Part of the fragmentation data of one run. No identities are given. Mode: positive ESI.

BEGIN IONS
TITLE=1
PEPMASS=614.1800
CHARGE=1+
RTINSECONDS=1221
221.1137 2
222.1046 2
223.0442 4
283.0645 5
285.0509 2
355.0690 19
356.0927 25
357.0660 100
358.0210 48
359.0212 70
373.1154 5
374.0584 2
375.1408 3
581.0979 10
597.0300 9
END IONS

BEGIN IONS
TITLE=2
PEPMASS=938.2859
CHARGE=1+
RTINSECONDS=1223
105.0824 3
140.8530 4
147.0652 8
149.0450 16
221.0843 11
223.0636 7
225.0434 5
228.7346 3
229.2579 3
237.0798 69
248.9809 4
267.0003 15
270.9712 4
281.0520 40
285.0104 26
299.0611 23
324.9887 4
341.0181 52
341.7170 3
355.0701 100
359.0290 28
371.1000 4
386.0237 3
429.0893 12
461.2112 4
567.4150 4
610.9127 4
644.8411 4
670.0904 4
741.7430 4
860.9235 3
917.8654 4
END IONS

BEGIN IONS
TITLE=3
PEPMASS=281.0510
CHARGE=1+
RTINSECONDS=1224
140.0554 4
149.1459 7
165.0586 6
168.0952 9
177.2205 10
183.1562 16
192.7838 4
206.2114 29
207.1234 47
211.1568 8
219.1122 16
220.8850 30
235.2193 17
245.2999 11
262.1521 7
263.2010 100
264.3218 32
265.0765 24
266.0518 5
267.2416 24
269.2844 16
END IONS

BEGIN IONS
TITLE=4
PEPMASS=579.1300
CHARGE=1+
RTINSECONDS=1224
221.0785 62
222.0358 24
223.1864 33
225.9775 7
238.8165 10
281.2325 30
295.1509 7
298.9583 7
301.1710 27
351.3540 14
355.1347 71
356.2381 46
357.1236 100
373.4439 6
415.0928 24
416.1769 26
417.1531 51
417.9114 19
422.7037 8
464.4502 9
473.1430 8
485.1203 5
490.2799 7
491.1602 23
501.7640 7
518.3199 10
519.0758 7
520.3426 5
521.1812 7
541.2968 6
543.5364 17
549.5109 8
561.4454 18
562.3555 7
570.9720 21
571.6860 28
END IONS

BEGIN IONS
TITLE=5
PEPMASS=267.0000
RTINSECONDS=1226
250.9693 1
266.9995 100
END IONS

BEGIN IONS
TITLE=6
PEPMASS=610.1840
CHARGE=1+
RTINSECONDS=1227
147.0658 5
149.0450 14
221.0846 33
239.0954 9
266.9994 13
281.0516 21
285.0102 20
299.0620 12
326.9666 3
344.9770 3
355.0703 100
400.9851 16
415.0372 10
418.9958 4
489.0565 2
END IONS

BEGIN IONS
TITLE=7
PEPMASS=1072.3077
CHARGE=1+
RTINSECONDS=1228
224.2529 21
262.2909 2
267.2185 5
268.1005 5
284.9932 4
327.0928 6
341.0759 5
355.1488 39
356.0944 13
429.3371 3
430.0375 2
502.8373 14
504.0121 26
739.2247 3
815.2433 8
955.0408 4
1029.4109 8
1037.2328 29
1038.3049 100
END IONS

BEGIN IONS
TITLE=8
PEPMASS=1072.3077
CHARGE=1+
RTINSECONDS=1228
281.2531 23
296.9602 15
325.0772 6
355.0953 58
371.0889 13
418.0898 11
429.1096 64
445.3055 16
571.4111 4
593.4803 8
805.4582 9
904.7119 18
976.3324 5
988.7076 7
990.1230 7
998.7103 14
1009.0168 21
1022.9437 18
1027.7935 6
1035.3011 18
1036.9600 100
1037.6222 54
END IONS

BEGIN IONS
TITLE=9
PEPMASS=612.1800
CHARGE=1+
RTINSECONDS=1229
147.0658 6
149.0451 21
150.0437 3
151.0420 4
221.0846 40
222.0852 11
223.0812 16
239.0955 9
240.0954 3
241.0925 4
266.9988 11
267.9994 4
268.9964 8
281.0514 17
282.0528 6
283.0483 13
285.0103 14
286.0099 7
287.0074 12
299.0621 11
300.0619 3
301.0597 10
328.9651 3
346.9742 3
355.0703 63
356.0709 38
357.0682 100
400.9837 5
401.9816 6
402.9833 19
415.0380 5
416.0412 3
417.0361 13
420.9940 6
491.0522 2
END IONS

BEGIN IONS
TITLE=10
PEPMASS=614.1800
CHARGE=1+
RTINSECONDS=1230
147.0662 4
149.0448 19
150.0446 5
151.0416 8
221.0845 23
222.0848 11
223.0808 24
224.0828 6
239.0946 4
241.0913 6
267.0012 5
268.9958 10
281.0507 10
282.0519 7
283.0483 19
284.0499 7
285.0094 7
285.0443 5
286.0107 6
287.0070 18
288.0063 6
289.0042 4
299.0616 4
301.0596 12
303.0550 4
355.0704 19
356.0706 21
357.0677 100
358.0685 44
359.0653 55
402.9817 11
403.9836 8
404.9802 15
417.0354 8
418.0367 5
419.0348 8
END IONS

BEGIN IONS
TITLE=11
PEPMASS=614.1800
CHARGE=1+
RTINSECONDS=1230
221.1627 3
223.1696 5
282.0369 3
283.0850 4
284.1006 2
285.0907 4
355.0728 22
356.0391 28
357.0605 100
358.0566 45
358.9891 70
372.1443 2
373.1338 6
375.0766 3
493.2437 2
580.9989 11
597.0251 10
END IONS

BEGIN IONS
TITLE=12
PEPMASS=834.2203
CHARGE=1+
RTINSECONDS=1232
711.1793 4
727.1631 9
749.0595 2
785.0338 5
798.1027 3
799.2501 12
801.2117 4
815.9061 10
817.1422 100
817.8672 4
END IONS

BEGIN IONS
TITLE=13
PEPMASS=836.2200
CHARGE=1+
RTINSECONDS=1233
446.2844 3
650.4506 4
660.1782 2
713.1985 2
729.2034 14
751.3030 4
754.6449 3
773.5547 3
778.4616 4
787.3419 8
791.9277 2
801.1686 27
803.1887 12
818.6067 37
819.2459 100
820.2141 2
END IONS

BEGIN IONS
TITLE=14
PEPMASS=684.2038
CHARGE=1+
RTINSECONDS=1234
93.0320 2
147.0655 31
149.0449 90
167.0559 10
205.2505 2
207.0321 10
209.0118 3
221.0845 100
225.0431 27
239.0954 27
266.9987 10
281.0514 21
285.0102 16
299.0635 11
341.0180 39
350.1839 3
355.0701 31
359.0293 26
391.7869 2
400.9848 73
415.0357 5
418.9957 18
429.0844 4
458.9671 3
475.0043 43
555.6990 2
END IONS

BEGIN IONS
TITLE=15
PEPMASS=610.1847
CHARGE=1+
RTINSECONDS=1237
147.0659 5
149.0451 14
221.0847 33
239.0956 8
266.9995 12
281.0518 21
285.0103 20
299.0621 12
326.9666 3
344.9769 3
355.0704 100
400.9852 15
415.0375 10
418.9962 4
489.0569 2
END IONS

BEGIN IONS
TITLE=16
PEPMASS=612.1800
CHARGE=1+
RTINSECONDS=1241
147.0656 7
149.0451 21
151.0421 4
221.0847 35
222.0850 10
223.0812 17
239.0954 9
241.0920 4
266.9994 9
267.9998 5
268.9962 8
281.0517 17
282.0522 8
283.0489 13
285.0102 17
286.0103 7
287.0076 14
299.0618 11
300.0628 5
301.0597 8
328.9631 3
355.0707 59
356.0711 39
357.0683 100
400.9853 6
401.9846 6
402.9832 19
415.0369 4
416.0394 2
417.0356 11
420.9946 4
491.0558 3
END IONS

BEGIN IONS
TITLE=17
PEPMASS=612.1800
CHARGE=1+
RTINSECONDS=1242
221.0476 4
223.1596 2
281.1597 3
283.0911 4
355.0824 60
356.0902 36
357.0486 100
371.1569 4
372.1563 2
373.0630 7
579.2335 8
595.0057 9
END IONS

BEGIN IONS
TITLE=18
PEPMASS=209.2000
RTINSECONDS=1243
135.1230 2
139.1718 25
148.9932 78
153.1771 9
163.1835 8
167.0586 48
181.2014 5
182.2260 39
191.0700 100
END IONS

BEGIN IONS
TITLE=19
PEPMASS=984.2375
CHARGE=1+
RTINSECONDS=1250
757.0608 2
771.0320 5
787.1280 16
845.0428 10
859.1186 5
861.0667 8
877.0050 49
898.7745 5
899.4551 3
923.6902 3
933.1043 45
948.5364 21
949.1671 100
949.9639 3
965.5955 5
966.8943 8
END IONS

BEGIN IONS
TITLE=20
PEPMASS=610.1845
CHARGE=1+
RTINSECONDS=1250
147.0658 7
149.0450 17
221.0847 38
225.0432 3
239.0955 10
266.9994 17
281.0516 26
285.0101 28
299.0620 15
326.9660 4
344.9766 5
355.0702 100
400.9849 19
415.0371 10
418.9956 5
END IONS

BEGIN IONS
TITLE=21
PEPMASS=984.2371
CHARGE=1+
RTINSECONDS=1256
355.3148 4
391.6693 3
539.3602 5
711.3176 3
743.1461 4
773.1611 7
784.6189 5
788.7635 20
789.4039 4
797.3363 4
800.2704 3
832.4151 3
846.2292 4
847.2032 8
853.8414 5
860.7114 4
862.7144 3
863.3661 5
878.2230 23
879.2433 55
883.8138 4
901.2763 6
902.1346 5
924.9551 3
926.1447 8
927.5018 7
928.7943 4
935.2705 57
939.8972 6
942.4217 6
948.3488 4
950.0884 18
951.2252 100
967.6086 18
968.6627 13
969.7512 17
END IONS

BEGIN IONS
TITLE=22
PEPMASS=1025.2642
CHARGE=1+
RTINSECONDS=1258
579.0421 10
605.5566 19
645.3734 12
669.2175 17
685.6436 24
741.4364 11
767.8571 12
802.9024 11
837.6568 16
846.4422 10
848.8046 27
853.6029 12
881.9450 10
882.9725 12
889.8508 14
898.8504 10
907.0475 13
916.4230 12
920.9213 11
934.9500 12
936.5939 12
938.0881 14
939.2842 56
940.3266 38
941.1574 23
953.9121 11
962.4396 12
965.0813 100
966.5883 49
967.5561 25
981.2556 39
989.2334 80
994.7429 10
1006.8490 70
1007.7767 16
1008.8314 10
END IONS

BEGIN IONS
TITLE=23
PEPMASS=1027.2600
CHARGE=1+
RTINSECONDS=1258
283.1476 21
312.3330 20
503.5114 22
685.1799 16
694.4753 24
714.1134 18
715.4205 17
749.6994 16
753.8811 21
772.6562 20
796.5419 19
842.7562 19
866.1587 24
883.3965 28
912.1183 17
913.1127 18
916.3047 20
939.1301 51
941.4750 31
942.1849 41
942.9872 28
963.3318 23
964.1146 23
965.0234 25
967.7023 47
968.6163 26
969.5479 58
982.5945 31
991.3151 52
992.7422 32
997.5523 48
998.4730 26
999.7666 25
1008.8951 75
1010.0035 100
1010.8760 33
END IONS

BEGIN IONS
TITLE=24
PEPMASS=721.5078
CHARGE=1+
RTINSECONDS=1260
275.0340 17
278.8708 16
301.2805 17
307.2841 19
308.3193 23
357.1421 37
399.1686 45
409.2756 18
442.3921 65
449.4855 75
464.8199 19
479.2081 14
482.1296 15
485.1739 15
491.6953 14
495.3783 18
511.4872 13
533.2292 26
562.4771 25
575.2643 45
591.4529 18
603.3947 21
605.1775 15
619.3088 18
636.4007 100
639.9376 29
647.3585 23
660.9592 16
661.5984 29
663.3845 70
664.2894 26
675.4875 16
685.3613 92
691.7347 35
703.4130 57
704.4504 31
END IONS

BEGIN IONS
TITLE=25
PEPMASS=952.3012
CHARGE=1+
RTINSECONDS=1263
149.0446 20
178.0238 5
179.9016 5
191.1020 6
205.7704 6
208.0932 6
221.0850 12
223.0638 14
225.0438 16
266.9986 22
281.0518 43
285.0100 40
299.0613 21
341.0179 59
355.0702 100
359.0296 40
389.3882 5
429.0907 10
479.7312 5
537.1337 8
563.1118 6
638.9465 6
650.4086 5
891.5334 6
909.2464 6
END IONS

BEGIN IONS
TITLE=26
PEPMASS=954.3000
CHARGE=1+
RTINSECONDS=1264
281.0852 4
341.0620 4
341.9724 3
355.0498 25
356.0426 9
357.0766 15
371.0583 4
373.0972 3
429.0618 34
430.0373 20
431.0445 33
445.1196 5
446.2076 5
447.1646 7
503.0216 4
504.1313 5
505.0887 5
519.0586 3
520.0264 2
521.1874 2
578.1265 2
579.0850 3
653.1235 4
875.0221 4
888.2239 3
889.4025 6
891.0114 100
891.7442 3
919.2756 3
END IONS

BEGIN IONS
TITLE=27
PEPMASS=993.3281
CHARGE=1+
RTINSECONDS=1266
341.2584 10
496.7546 9
561.2091 12
680.3539 14
685.6303 10
795.4479 10
831.0639 10
835.1664 10
836.9327 9
848.2932 11
857.3303 12
877.0847 11
883.5687 9
887.8410 27
892.2794 18
905.0930 65
907.9149 32
908.7173 35
930.5612 13
933.1232 72
933.7874 14
935.1836 30
935.8127 25
936.8590 10
939.7954 11
948.0853 17
949.4585 28
950.8596 8
955.9656 9
957.5436 27
962.1334 9
964.8850 10
974.8760 27
975.7643 100
976.8025 22
985.2012 20
END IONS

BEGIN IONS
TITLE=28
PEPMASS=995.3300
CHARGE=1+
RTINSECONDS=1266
348.1885 15
451.2261 16
458.2227 11
499.3137 23
541.3113 12
559.0463 21
609.3670 12
617.3527 10
631.6135 12
636.3762 14
657.5440 12
662.9814 23
669.0413 18
703.5284 14
708.3677 11
733.9393 14
785.6099 15
814.0107 15
839.7057 11
862.8872 14
877.3536 14
879.9067 11
891.1733 36
892.2128 33
907.0855 84
909.7424 32
910.6377 68
912.6547 15
931.4526 15
934.6541 25
937.2226 45
938.7374 16
950.8503 11
959.5198 81
963.7429 20
977.5468 100
END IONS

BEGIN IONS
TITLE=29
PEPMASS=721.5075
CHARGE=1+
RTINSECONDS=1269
215.0163 12
241.1171 13
335.2070 11
339.2656 18
367.3098 33
379.7065 15
387.3063 21
405.2665 13
437.5274 18
443.2099 16
449.1910 15
461.2321 22
464.2716 14
515.2844 31
521.5266 17
535.4430 19
577.6627 11
581.4529 27
588.6947 13
595.2126 12
623.3953 18
636.5444 19
637.2661 25
637.9303 22
639.3637 19
647.3040 23
658.7097 12
661.4015 100
663.2385 33
664.4263 67
677.1213 47
678.1565 16
685.8633 27
689.2861 29
703.6581 78
704.6827 63
END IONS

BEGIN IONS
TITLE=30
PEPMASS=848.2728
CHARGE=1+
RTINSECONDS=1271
147.0661 3
149.0452 10
221.0855 3
223.0644 13
225.0434 7
266.9994 17
281.0518 30
285.0103 28
299.0633 17
341.0186 39
355.0707 100
359.0294 25
371.1019 5
415.0296 2
429.0909 11
END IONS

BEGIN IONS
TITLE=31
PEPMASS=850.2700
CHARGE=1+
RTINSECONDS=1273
90.0754 6
98.1121 6
110.0639 5
117.9432 5
147.0665 7
149.0452 11
202.2025 6
223.0637 15
224.0047 7
225.0413 8
266.9997 21
268.0006 14
268.9942 7
281.0522 39
282.0513 18
283.0494 11
285.0105 37
286.0098 8
287.0077 7
299.0609 16
300.0623 13
341.0180 47
342.0171 18
343.0158 19
355.0698 100
356.0705 47
357.0678 65
359.0291 19
361.0258 16
415.0331 6
431.0901 12
458.8299 6
669.9154 8
END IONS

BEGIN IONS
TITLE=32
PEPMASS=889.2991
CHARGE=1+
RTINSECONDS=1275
385.3440 9
401.2712 9
409.2220 19
483.4523 9
569.3344 10
580.4708 9
600.2594 9
611.5521 12
632.0863 11
635.3041 17
650.0287 9
689.6376 20
705.9158 11
727.2170 14
743.4136 10
766.1851 10
783.3501 9
785.3900 17
789.1705 21
804.2702 58
807.4402 11
826.2289 9
827.0707 23
828.8849 29
829.5988 29
831.3657 55
845.4264 14
851.5261 14
852.9831 30
853.6901 30
855.1697 11
863.4214 10
870.8315 100
871.5953 80
872.2755 15
881.4897 9
END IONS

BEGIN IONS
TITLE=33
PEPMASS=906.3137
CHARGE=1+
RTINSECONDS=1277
112.8884 4
149.0446 18
187.9037 5
212.7704 4
221.0849 11
223.0631 8
225.0424 9
229.1740 5
251.2759 6
262.9788 4
266.9997 12
281.0518 36
285.0099 23
299.0617 25
303.8386 5
338.1149 4
341.0178 49
344.7238 4
355.0702 100
359.0289 18
371.0950 8
400.9889 7
415.0290 6
705.1402 4
729.9267 9
END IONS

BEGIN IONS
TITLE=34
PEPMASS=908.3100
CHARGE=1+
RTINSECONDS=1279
266.9839 3
281.0524 8
282.0240 5
283.0900 5
298.9978 3
341.0331 3
342.0392 2
355.0600 49
356.0675 29
357.1389 29
371.1352 7
372.1695 5
373.1103 4
429.1703 9
430.1517 6
431.1056 11
445.0960 6
446.1477 4
447.1346 8
503.0349 9
504.2108 10
505.0746 18
519.4407 2
521.1343 4
577.0846 6
578.3527 9
579.1914 13
801.2662 3
815.3718 9
816.6304 52
817.2402 100
820.2017 2
875.2530 7
END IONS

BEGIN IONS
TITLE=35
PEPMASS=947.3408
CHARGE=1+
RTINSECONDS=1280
460.4990 23
471.2858 35
486.0244 26
511.5179 24
523.1550 29
583.3067 22
607.4362 27
614.7583 23
707.3603 24
729.1094 19
746.3282 31
777.1557 22
779.6107 20
785.8013 21
791.1930 21
801.6730 21
815.5583 20
832.6350 25
835.4056 28
837.5266 24
838.8907 26
861.8151 80
862.5145 51
864.1650 44
885.6812 27
886.8008 23
887.6854 41
889.1783 88
889.9495 22
902.6081 34
911.7578 48
917.7111 28
924.9554 77
928.9612 100
929.8136 88
930.6890 30
END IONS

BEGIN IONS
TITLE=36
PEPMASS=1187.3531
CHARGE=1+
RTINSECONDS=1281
470.0355 8
542.2859 16
654.9210 28
689.6892 24
755.7449 17
845.5181 11
915.0069 21
966.2883 29
1005.9769 5
1043.9261 17
1083.1177 17
1094.5256 32
1100.3044 63
1103.8517 100
1112.4647 22
1130.7753 31
1143.9344 42
1144.6760 8
1146.5354 13
1169.8472 19
1170.9009 21
END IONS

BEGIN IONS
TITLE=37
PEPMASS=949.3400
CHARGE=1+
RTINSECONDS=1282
209.2162 9
335.0016 7
341.2325 7
372.0890 8
373.0898 7
415.2805 8
488.1896 6
523.0123 7
526.9958 8
598.3346 6
622.0654 18
631.5112 7
636.2294 6
643.8242 12
679.3954 21
681.5818 10
729.9836 8
734.8903 17
735.8246 6
771.1094 12
783.4247 7
831.3981 15
847.4732 16
859.2206 7
875.8833 14
888.5845 19
889.5357 8
891.2670 27
905.1219 7
905.8792 8
907.3583 8
930.9498 26
931.8295 40
932.7214 100
933.3464 19
937.0514 8
END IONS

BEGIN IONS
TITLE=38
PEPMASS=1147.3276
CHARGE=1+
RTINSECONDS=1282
267.1478 5
281.1008 3
341.0733 3
354.9946 22
356.0492 17
357.0579 8
371.1443 4
429.2000 17
430.1465 10
431.0564 10
445.0515 4
446.1816 3
503.2072 7
504.2340 5
505.1343 8
521.0920 3
578.2981 4
872.7072 3
1096.4232 2
1111.7136 12
1113.1432 100
1113.7743 3
END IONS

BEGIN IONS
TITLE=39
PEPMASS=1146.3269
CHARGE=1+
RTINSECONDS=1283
249.1618 3
281.0157 7
299.1118 5
300.1146 3
325.9275 4
341.0703 6
355.0708 27
356.1102 15
429.1789 23
430.2065 15
503.3019 5
504.2333 7
520.1376 2
651.2197 3
800.3582 3
874.3129 3
1096.1731 14
1110.8048 12
1112.1288 100
1129.5400 2
END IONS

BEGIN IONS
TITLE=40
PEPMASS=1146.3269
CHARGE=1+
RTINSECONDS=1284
267.0238 4
281.1643 7
298.9069 2
325.1879 5
340.9746 14
355.0028 33
371.1053 7
429.0454 40
445.1888 12
503.1741 19
519.1440 7
651.2140 6
740.9551 4
815.2773 3
888.7406 4
1094.3182 5
1095.3005 5
1109.1927 4
1110.0493 19
1111.2224 100
END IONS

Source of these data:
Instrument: LTQ Velos ETD
Study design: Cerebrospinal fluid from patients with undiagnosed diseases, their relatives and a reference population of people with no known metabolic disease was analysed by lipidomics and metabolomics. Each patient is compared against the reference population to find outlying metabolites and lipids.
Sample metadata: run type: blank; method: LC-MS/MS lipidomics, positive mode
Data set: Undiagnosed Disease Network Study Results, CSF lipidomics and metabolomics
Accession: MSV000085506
